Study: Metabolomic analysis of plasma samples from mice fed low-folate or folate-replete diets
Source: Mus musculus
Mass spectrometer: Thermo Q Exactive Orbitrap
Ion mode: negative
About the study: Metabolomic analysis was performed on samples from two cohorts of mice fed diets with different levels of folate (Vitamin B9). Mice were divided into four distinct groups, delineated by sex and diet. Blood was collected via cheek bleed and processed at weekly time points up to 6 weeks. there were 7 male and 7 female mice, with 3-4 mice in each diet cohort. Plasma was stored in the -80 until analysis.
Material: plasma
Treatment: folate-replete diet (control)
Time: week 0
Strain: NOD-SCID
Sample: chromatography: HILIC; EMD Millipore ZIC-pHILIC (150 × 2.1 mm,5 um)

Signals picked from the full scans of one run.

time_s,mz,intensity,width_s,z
252,197.046,1.0e5,17,-
252,201.018,7.5e4,14,-
252,217.099,7.3e4,24,-
252,148.906,4.9e4,5,-
252,186.078,4.1e4,33,-
253,166.059,1.1e5,18,-
254,258.921,3.0e5,102,-
255,428.115,5.6e4,26,-
256,207.088,1.7e5,18,-
256,188.093,1.5e5,26,-
256,353.001,1.4e5,15,-
256,158.046,8.6e4,22,-
256,208.029,5.2e4,14,-
256,259.130,4.8e4,23,-
258,234.975,4.9e4,14,-
259,333.008,4.5e5,12,1
259,148.907,3.4e5,11,-
259,153.020,2.5e5,12,-
259,178.881,8.3e4,7,-
260,111.009,4.1e4,17,-
260,211.025,4.0e4,18,-
261,230.997,1.9e5,8,-
261,222.992,9.2e4,12,-
262,429.084,3.1e5,24,1
262,335.024,7.8e4,10,-
262,162.023,6.2e4,33,-
262,225.088,4.8e4,43,-
262,188.940,3.9e4,48,-
263,112.041,4.1e5,21,-
263,163.041,3.4e5,13,1
263,188.036,1.6e5,19,-
263,400.210,7.2e4,21,-
263,75.009,6.3e4,29,-
263,200.003,6.3e4,13,-
263,184.062,5.4e4,35,-
265,188.987,3.5e5,13,1
265,210.089,4.0e4,31,-
266,229.145,1.2e5,55,-
266,246.992,4.8e4,7,-
266,160.062,4.6e4,32,-
